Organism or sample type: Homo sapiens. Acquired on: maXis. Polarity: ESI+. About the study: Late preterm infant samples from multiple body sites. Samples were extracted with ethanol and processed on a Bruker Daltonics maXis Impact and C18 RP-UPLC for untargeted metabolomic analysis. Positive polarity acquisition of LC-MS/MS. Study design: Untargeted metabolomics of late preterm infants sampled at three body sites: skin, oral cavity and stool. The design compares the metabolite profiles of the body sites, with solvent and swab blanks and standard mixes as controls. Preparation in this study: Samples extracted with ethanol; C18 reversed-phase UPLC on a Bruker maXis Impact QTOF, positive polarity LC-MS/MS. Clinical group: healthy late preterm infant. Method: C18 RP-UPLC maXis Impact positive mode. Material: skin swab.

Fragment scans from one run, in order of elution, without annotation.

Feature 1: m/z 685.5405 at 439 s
[71.0879, 5] | [85.1051, 11] | [89.0644, 43] | [113.1384, 7] | [117.0949, 5] | [131.0798, 5] | [133.0923, 100] | [134.0958, 7] | [177.1196, 36] | [183.2196, 7] | [221.1486, 7] | [265.1767, 5] | [271.2774, 7] | [315.3080, 5] | [355.2987, 16] | [503.3294, 6] | [619.4664, 6] | [682.4251, 10] | [682.4842, 6] | [682.9239, 6] | [683.4470, 13] | [683.9423, 5]

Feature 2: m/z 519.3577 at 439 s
[517.3940, 100] | [519.3553, 29]

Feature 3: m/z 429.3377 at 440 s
[89.0634, 1] | [133.0921, 1] | [207.0627, 1] | [233.0790, 1] | [251.0916, 1] | [277.1099, 1] | [321.1367, 1] | [406.2750, 2] | [406.7753, 1] | [427.3211, 1] | [429.3380, 100]

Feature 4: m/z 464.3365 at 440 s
[71.0923, 7] | [85.1053, 29] | [89.0652, 73] | [99.1226, 8] | [111.1211, 6] | [113.1369, 7] | [133.0920, 100] | [134.0987, 6] | [177.1201, 36] | [195.1315, 12] | [239.1560, 8] | [252.1815, 9] | [274.1896, 6] | [283.1865, 16] | [289.1721, 12] | [333.2042, 19] | [377.2257, 6] | [415.2098, 8] | [415.2869, 7] | [419.1956, 6] | [433.2054, 8] | [461.3221, 9]

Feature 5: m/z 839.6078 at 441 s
[133.0925, 1] | [835.6596, 1] | [837.5880, 1] | [839.6063, 100]

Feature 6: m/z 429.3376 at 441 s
[89.0656, 2] | [133.0925, 1] | [157.1067, 1] | [177.1211, 1] | [181.0468, 1] | [207.0628, 2] | [233.0840, 1] | [240.1258, 1] | [251.0881, 1] | [274.1952, 1] | [277.1086, 2] | [293.1557, 1] | [295.1169, 1] | [321.1335, 1] | [347.1493, 1] | [363.2527, 1] | [365.1648, 1] | [406.2764, 2] | [406.7796, 1] | [427.3211, 1] | [429.3379, 100]

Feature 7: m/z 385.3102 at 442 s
[161.0770, 2] | [163.0347, 2] | [181.0450, 2] | [183.0901, 1] | [189.0526, 1] | [205.1009, 1] | [207.0647, 4] | [218.1061, 1] | [225.0740, 1] | [233.0851, 3] | [251.0922, 5] | [271.1454, 2] | [274.1833, 1] | [277.1099, 5] | [293.1529, 2] | [295.1178, 1] | [321.1363, 2] | [340.7305, 1] | [362.2486, 7] | [362.7557, 2] | [365.1683, 2] | [385.3090, 100]

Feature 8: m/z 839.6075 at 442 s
[133.0927, 1] | [837.5966, 1] | [839.6066, 100]

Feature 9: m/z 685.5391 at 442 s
[85.1057, 9] | [87.0492, 5] | [89.0652, 39] | [99.1212, 5] | [113.1379, 8] | [117.0972, 7] | [127.1541, 9] | [133.0918, 100] | [134.0941, 6] | [177.1206, 46] | [183.2197, 14] | [221.1485, 12] | [227.2506, 6] | [271.2774, 6] | [315.3015, 6] | [355.3008, 10] | [428.2864, 5] | [503.3248, 7] | [682.4293, 10] | [682.4777, 6] | [683.4573, 7] | [685.5380, 5]

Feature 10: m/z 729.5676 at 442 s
[85.1060, 10] | [89.0650, 35] | [99.1222, 6] | [113.1363, 5] | [117.0966, 4] | [127.1539, 9] | [131.0769, 6] | [133.0922, 100] | [134.0935, 4] | [141.1685, 5] | [177.1199, 44] | [178.1225, 4] | [183.2193, 18] | [221.1475, 7] | [265.1758, 5] | [271.2774, 4] | [309.2094, 4] | [315.3058, 5] | [384.2617, 4] | [726.5014, 5] | [727.4552, 4] | [729.5667, 5]

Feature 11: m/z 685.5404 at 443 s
[89.0645, 46] | [90.0675, 6] | [111.1223, 5] | [113.1373, 7] | [117.0969, 8] | [127.1544, 5] | [133.0919, 100] | [134.0958, 7] | [141.1692, 5] | [175.1053, 5] | [177.1206, 51] | [183.2198, 13] | [221.1487, 12] | [227.2435, 4] | [271.2775, 4] | [325.2126, 7] | [355.2917, 4] | [459.3057, 5] | [503.3292, 5] | [682.4374, 5] | [683.4345, 4] | [685.5384, 4]

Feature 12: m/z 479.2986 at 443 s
[89.0646, 5] | [133.0923, 8] | [137.0061, 57] | [147.0273, 5] | [191.0182, 18] | [193.0720, 6] | [201.0033, 11] | [219.0150, 100] | [220.0185, 9] | [237.0261, 9] | [275.0796, 7] | [293.0902, 11] | [349.1572, 9] | [477.3369, 5]
